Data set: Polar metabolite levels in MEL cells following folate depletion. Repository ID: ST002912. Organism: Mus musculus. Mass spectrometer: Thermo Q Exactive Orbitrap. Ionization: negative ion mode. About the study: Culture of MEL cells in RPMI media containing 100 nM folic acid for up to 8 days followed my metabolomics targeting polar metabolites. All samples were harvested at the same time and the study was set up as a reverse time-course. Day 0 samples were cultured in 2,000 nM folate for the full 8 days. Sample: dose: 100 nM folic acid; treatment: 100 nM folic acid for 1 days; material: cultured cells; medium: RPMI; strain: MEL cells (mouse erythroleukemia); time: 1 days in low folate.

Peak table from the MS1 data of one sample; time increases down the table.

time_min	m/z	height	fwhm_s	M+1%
9.15	695.137	1.7e5	16	-
9.15	248.024	1.6e5	9	-
9.15	396.085	1.5e5	18	-
9.15	227.202	1.5e5	23	-
9.15	191.030	1.1e5	9	-
9.15	122.968	1.0e5	14	-
9.15	134.048	9.4e4	14	-
9.15	129.024	8.7e4	9	-
9.15	390.983	8.5e4	11	-
9.15	368.039	8.2e4	9	-
9.15	153.017	8.0e4	16	-
9.15	187.098	6.8e4	9	-
9.15	407.064	6.2e4	11	-
9.15	87.045	6.1e4	14	-
9.15	126.056	4.9e4	9	-
9.19	161.046	5.0e5	23	-
9.19	409.045	3.9e5	14	-
9.19	143.035	3.8e5	23	-
9.19	327.132	2.7e5	14	-
9.19	576.033	2.6e5	11	-
9.19	408.061	2.4e5	20	-
9.19	390.038	2.1e5	16	-
9.19	152.981	2.0e5	16	-
9.19	135.971	1.8e5	25	-
9.19	486.057	1.7e5	9	-
9.19	406.045	1.5e5	16	-
9.19	219.176	1.5e5	23	-
9.19	692.118	1.5e5	9	-
9.19	88.988	1.3e5	27	-
9.19	141.017	1.3e5	16	-
9.19	538.084	1.3e5	11	-
9.19	313.005	1.2e5	11	-
9.19	80.965	1.2e5	20	-
9.19	129.025	1.1e5	9	-
9.19	149.035	1.1e5	25	-
9.19	220.029	1.1e5	9	-
9.19	149.046	1.1e5	18	-
9.19	173.046	9.5e4	18	-
9.19	419.069	8.3e4	11	-
9.19	297.154	8.2e4	11	-
9.22	172.959	3.0e5	18	-
9.22	854.137	2.9e5	9	-
9.22	114.056	2.6e5	27	-
9.22	102.056	1.7e5	23	-
9.22	256.237	1.5e5	23	-
9.22	199.171	1.4e5	20	-
9.22	205.053	9.0e4	14	-
9.22	250.040	8.5e4	9	-
9.22	96.985	7.1e4	14	-
9.22	405.049	5.7e4	9	-
9.26	307.035	4.9e5	9	-
9.26	76.970	4.3e5	27	-
9.26	73.570	3.5e5	9	-
9.26	121.030	3.2e5	25	-
9.26	73.569	2.7e5	9	-
9.26	233.031	2.1e5	20	-
9.26	337.090	2.1e5	9	-
9.26	319.080	1.7e5	9	-
9.26	125.036	1.6e5	7	-
9.26	109.041	1.2e5	7	-
9.26	113.992	1.1e5	23	-
9.30	386.067	3.3e5	9	-
9.30	72.993	2.5e5	23	-
9.34	125.901	4.6e5	11	-
9.36	519.097	3.0e4	14	-
9.47	501.218	5.8e4	27	39
9.47	515.233	4.7e4	27	33
9.47	517.143	2.5e4	16	-
9.66	506.054	4.0e4	11	31
9.66	506.089	2.8e4	9	-
9.87	95.962	4.0e5	11	-
9.87	351.094	3.6e5	9	-
9.88	507.079	4.4e4	11	-
9.88	514.113	3.6e4	7	-
9.90	146.093	5.4e5	11	-
9.90	146.056	3.8e5	9	-
9.90	121.030	3.6e5	292	-
9.90	110.025	3.5e5	385	-
9.94	558.067	3.8e5	11	-
9.94	389.015	3.3e5	9	-
9.94	360.026	3.1e5	11	-
9.94	556.108	2.5e5	9	-
9.94	176.102	2.5e5	9	-
9.98	125.900	3.1e5	11	-
9.98	121.041	2.1e5	25	-
10.02	71.014	5.4e5	9	-
10.02	278.003	3.2e5	23	-
10.02	228.997	2.5e5	25	-
10.02	349.028	2.5e5	9	-
10.02	127.898	2.2e5	23	-
10.02	308.082	1.9e5	14	-
10.02	491.130	1.6e5	9	-
10.02	341.110	1.5e5	11	-
10.02	510.160	7.6e4	7	-
10.04	517.143	3.1e4	16	18
10.06	154.013	5.5e5	11	-
10.06	330.045	4.5e5	9	-
10.06	88.041	3.9e5	23	-
10.06	119.035	3.7e5	50	-
10.06	308.063	3.1e5	14	-
10.06	116.983	2.7e5	34	-
10.06	189.005	2.3e5	23	-
10.06	349.043	2.3e5	41	-
10.06	325.186	2.2e5	380	-
10.06	230.983	2.2e5	14	-
10.06	437.021	1.8e5	16	-
10.09	253.003	4.8e5	27	-
10.09	272.055	3.6e5	14	-
10.09	75.009	3.6e5	64	-
10.09	161.010	3.3e5	129	-
10.09	161.046	2.1e5	21	-
10.09	98.025	1.3e5	113	-
10.09	145.051	1.3e5	25	-
10.09	88.988	1.2e5	11	-
10.09	143.072	9.6e4	18	-
10.09	393.014	8.5e4	11	-
10.13	300.050	4.0e5	18	-
10.13	78.959	3.9e5	18	-
10.13	535.072	1.5e5	14	-
10.13	447.992	1.3e5	14	-
10.13	466.004	1.3e5	14	-
10.17	487.102	4.0e5	11	-
10.17	211.002	3.8e5	21	-
10.17	135.971	2.3e5	60	-
10.17	175.090	1.9e5	11	-
10.17	73.030	1.6e5	30	-
10.17	259.023	1.6e5	9	-
10.17	158.083	1.5e5	55	-
10.17	448.006	1.3e5	9	-
10.17	247.049	1.2e5	14	-
10.17	102.020	1.1e5	32	-
10.17	218.036	8.5e4	9	-
10.17	113.000	8.2e4	99	-
10.21	125.047	3.7e5	14	-
10.21	392.053	3.6e5	30	-
10.21	71.014	3.0e5	41	-
10.21	125.900	2.0e5	11	-
10.21	256.024	1.8e5	11	-
10.21	323.063	1.4e5	37	-
10.21	501.218	9.6e4	23	38
10.21	520.123	7.6e4	11	-
10.21	137.025	7.4e4	32	-
10.25	390.038	4.5e5	50	-
10.25	95.980	4.4e5	295	-
10.25	164.057	1.9e5	21	-
10.25	387.069	1.8e5	46	-
10.25	103.999	1.7e5	46	-
10.25	470.083	1.5e5	11	-
10.25	281.249	1.1e5	125	-
10.25	226.997	1.0e5	11	-
10.25	409.009	9.5e4	34	-
10.25	394.064	9.4e4	25	-
10.25	131.072	4.0e4	9	-
10.25	506.093	3.7e4	7	-
10.28	114.056	2.6e5	62	-
10.28	127.999	2.3e5	53	-
10.28	243.099	2.3e5	14	-
10.28	804.096	1.9e5	9	-
10.28	111.020	1.5e5	25	-
10.28	201.017	1.5e5	11	-
10.28	322.046	1.4e5	11	-
10.28	234.026	1.3e5	11	-
10.28	80.965	1.3e5	11	-
10.28	644.027	7.8e4	16	-
10.28	208.019	7.7e4	14	-
10.28	507.055	6.7e4	9	10
10.32	628.061	4.1e5	16	17
10.32	76.970	4.0e5	299	-
10.32	306.068	2.8e5	14	-
10.32	130.088	2.8e5	169	-
10.32	311.170	2.3e5	129	-
10.32	256.237	1.7e5	180	-
10.32	331.049	1.4e5	16	-
10.32	241.218	1.1e5	51	-
10.32	135.945	9.2e4	41	-
10.32	290.089	8.8e4	9	-
10.32	193.036	7.1e4	9	-
10.32	115.077	7.0e4	11	-
10.32	188.020	6.0e4	16	-
10.32	113.036	5.5e4	32	-
10.36	246.969	2.8e5	11	-
10.36	377.014	2.5e5	11	-
10.36	120.030	1.8e5	14	-
10.36	323.030	1.8e5	23	-
10.36	423.002	1.7e5	9	-
10.36	283.265	1.5e5	76	-
10.36	114.937	1.2e5	44	-
10.36	353.010	1.1e5	11	-
10.36	278.035	9.6e4	9	-
10.36	190.973	8.7e4	14	-
10.36	289.021	6.9e4	16	-
10.36	297.154	6.2e4	41	-
10.36	93.035	4.3e4	16	-
10.36	109.041	4.3e4	11	-
10.40	152.981	3.1e5	11	-
10.40	125.900	2.8e5	9	-
10.40	425.039	2.0e5	14	-
10.40	432.560	1.9e5	11	-
10.40	254.698	1.5e5	16	-
10.40	171.007	1.4e5	16	-
10.40	866.132	1.2e5	16	-
10.40	367.007	1.1e5	9	-
10.40	175.038	1.1e5	9	-
10.40	511.964	1.0e5	18	30
10.40	203.068	1.0e5	23	-
10.40	138.020	9.3e4	48	-
10.40	294.030	9.0e4	28	-
10.40	90.028	6.8e4	41	-
10.40	159.067	5.8e4	30	-
10.40	408.034	5.3e4	9	-
10.40	205.000	5.2e4	14	-
10.44	489.995	2.5e5	16	-
10.44	382.552	2.4e5	16	-
10.44	410.565	1.6e5	14	-
10.44	132.868	1.4e5	44	-
10.44	175.102	1.3e5	14	-
10.44	171.042	1.2e5	11	-
10.44	260.089	1.2e5	14	-
10.44	280.021	1.1e5	11	-
10.44	122.968	1.0e5	41	-
10.44	154.948	8.9e4	39	-
10.44	356.977	7.0e4	18	-
10.44	226.997	6.9e4	21	-
10.44	154.999	5.1e4	11	-
10.44	127.077	5.1e4	9	-
10.44	194.992	4.0e4	9	-
10.47	229.084	2.7e5	14	-
10.47	471.027	1.3e5	37	-
10.47	367.029	1.1e5	21	-
10.47	147.036	8.9e4	11	-
10.47	363.099	8.7e4	14	-
10.47	173.958	8.1e4	30	-
10.47	191.108	6.8e4	23	-
10.47	580.261	6.8e4	30	-
10.47	144.031	5.5e4	16	-
10.47	390.050	4.7e4	28	-
10.47	72.970	3.6e4	9	-
10.47	155.072	3.4e4	14	-
10.47	164.036	3.1e4	9	-
10.51	295.071	1.4e5	14	-
10.51	142.051	1.2e5	46	-
10.51	173.017	1.1e5	14	-
10.51	367.077	1.1e5	14	-
10.51	246.978	9.9e4	23	-
10.51	389.036	9.8e4	18	-
10.51	157.087	9.3e4	18	-
10.51	370.061	8.9e4	23	-
10.51	107.934	8.0e4	41	-
10.51	171.103	7.6e4	35	-
10.51	214.833	7.1e4	28	-
10.51	156.067	6.0e4	16	-
10.51	191.091	5.0e4	9	-
10.51	228.967	4.3e4	9	-
10.51	146.971	3.6e4	16	-
10.55	152.981	4.6e5	16	-
10.55	294.994	3.1e5	25	-
10.55	419.070	2.7e5	21	-
10.55	96.978	2.5e5	9	-
10.55	130.999	1.8e5	25	-
10.55	231.028	9.2e4	11	-
10.55	160.950	8.7e4	37	-
10.55	96.985	8.7e4	46	-
10.55	487.022	7.5e4	16	-
10.55	249.027	7.4e4	12	-
10.55	605.196	7.2e4	11	-
10.55	174.965	7.1e4	18	-
10.55	327.035	6.9e4	16	-
10.55	243.024	6.3e4	9	-
10.55	118.051	6.1e4	9	-
10.55	190.933	6.1e4	12	-
10.55	233.079	6.0e4	18	-
10.55	241.013	5.7e4	9	-
10.55	166.044	5.5e4	16	-
10.55	172.026	5.1e4	16	-
10.55	131.072	3.9e4	21	-
10.55	86.025	3.9e4	12	-
10.55	99.020	3.5e4	14	-
10.55	326.189	3.5e4	9	-
10.55	312.173	3.1e4	9	-
10.59	407.099	4.6e5	18	16
10.59	321.047	2.9e5	16	-
10.59	83.014	2.4e5	39	-
10.59	142.999	2.4e5	25	-
10.59	116.960	2.3e5	174	-
10.59	125.900	2.0e5	14	-
10.59	405.030	1.4e5	14	-
10.59	131.024	1.2e5	28	-
10.59	208.047	1.1e5	25	-
10.59	102.028	1.0e5	16	-
10.59	421.041	1.0e5	16	-
10.59	343.030	9.8e4	12	-
10.59	293.998	8.6e4	21	-
10.59	335.027	8.2e4	16	-
10.59	366.069	7.8e4	18	-
10.59	217.017	7.7e4	30	-
10.59	212.835	6.9e4	28	-
10.59	353.038	6.9e4	14	-
10.59	341.074	5.9e4	14	-
10.59	168.955	5.9e4	21	-
10.59	166.997	5.0e4	12	-
10.59	393.038	4.6e4	14	-
10.59	398.059	4.3e4	18	-
10.59	147.090	4.1e4	16	-
10.63	123.902	5.5e5	160	-
10.63	166.055	2.7e5	466	-
10.63	337.043	1.9e5	21	-
10.63	390.983	1.7e5	18	-
10.63	191.011	1.5e5	12	-
10.63	198.955	1.4e5	21	-
10.63	213.002	1.3e5	23	-
10.63	203.046	1.3e5	16	-
10.63	423.041	1.3e5	14	-
10.63	140.012	1.3e5	14	-
10.63	200.021	9.0e4	18	-
10.63	172.971	8.7e4	32	-
10.63	339.201	8.4e4	39	-
10.63	139.027	6.6e4	9	-
10.63	223.799	6.5e4	18	-
10.63	425.005	6.2e4	16	-
10.63	138.981	5.0e4	12	-
10.63	221.801	4.8e4	21	-
10.63	235.171	4.5e4	23	-
10.63	420.073	4.4e4	9	-
10.63	219.035	4.0e4	9	-
10.63	193.036	4.0e4	14	-
10.63	133.087	3.9e4	16	-
10.67	312.061	4.9e5	16	10
10.67	163.025	2.9e5	23	-
10.67	440.073	1.5e5	28	-
10.67	201.052	1.4e5	12	-
10.67	143.108	1.3e5	530	-
10.67	380.048	1.2e5	21	-
10.67	228.029	1.1e5	23	-
10.67	336.063	1.1e5	9	-
10.67	372.972	1.0e5	18	-
10.67	184.048	8.1e4	12	-
10.67	293.014	5.1e4	12	-
10.67	74.994	4.5e4	30	-
10.70	408.048	2.6e5	30	-
10.70	96.978	2.1e5	14	-
10.70	250.973	1.4e5	14	-
10.70	502.952	1.3e5	13	37
10.70	322.046	9.8e4	12	-
10.70	469.062	9.6e4	9	-
10.70	129.092	7.2e4	30	-
10.70	115.077	6.7e4	23	-
10.70	120.973	6.6e4	14	-
10.70	187.098	5.0e4	23	-
10.70	109.041	4.2e4	14	-
10.70	405.045	3.9e4	21	-
10.70	122.986	3.3e4	9	-
10.74	78.959	5.4e5	7	-
10.74	103.004	5.4e5	14	-
10.74	480.984	4.3e5	18	12
10.74	384.083	4.2e5	16	-
10.74	427.055	3.0e5	35	25
10.74	451.051	2.4e5	14	-
10.74	219.063	1.8e5	14	-
10.74	406.033	1.4e5	18	-
10.74	88.988	1.3e5	37	-
10.74	424.043	1.1e5	12	-
10.74	482.083	1.1e5	14	-
10.74	401.017	1.0e5	14	-
10.74	157.087	7.4e4	16	-
10.74	112.041	6.5e4	25	-
10.74	188.021	6.2e4	12	-
10.74	118.999	5.3e4	9	-
10.78	288.998	4.7e5	12	-
10.78	425.039	4.3e5	14	-
10.78	307.008	2.2e5	12	-
10.78	435.056	1.7e5	23	-
10.78	194.997	1.0e5	14	-
10.78	136.963	9.8e4	14	-
10.78	190.973	9.7e4	21	-
10.78	378.983	9.6e4	12	-
10.78	143.072	7.9e4	25	-
10.78	101.061	7.7e4	35	-
10.78	426.059	7.7e4	25	-
10.78	330.954	7.2e4	9	-
10.78	163.062	4.6e4	9	-
10.80	519.054	9.5e4	12	-
10.82	345.024	2.4e5	23	-
10.82	216.929	2.0e5	14	-
10.82	423.024	1.9e5	9	-
10.82	118.952	1.8e5	21	-
10.82	379.030	1.6e5	14	-
10.82	273.002	1.5e5	14	-
10.82	386.017	1.3e5	14	-
10.82	314.907	1.3e5	9	-
10.82	254.914	1.3e5	12	-
10.82	98.974	1.0e5	21	-
10.82	404.057	9.5e4	9	-
10.82	145.051	9.1e4	25	-
10.82	366.976	7.4e4	12	-
10.82	246.074	7.2e4	12	-
10.82	476.960	6.9e4	9	-
10.82	355.043	6.1e4	9	-
10.82	198.919	5.5e4	9	-
10.86	176.936	5.4e5	14	-
10.86	332.032	3.9e5	9	-
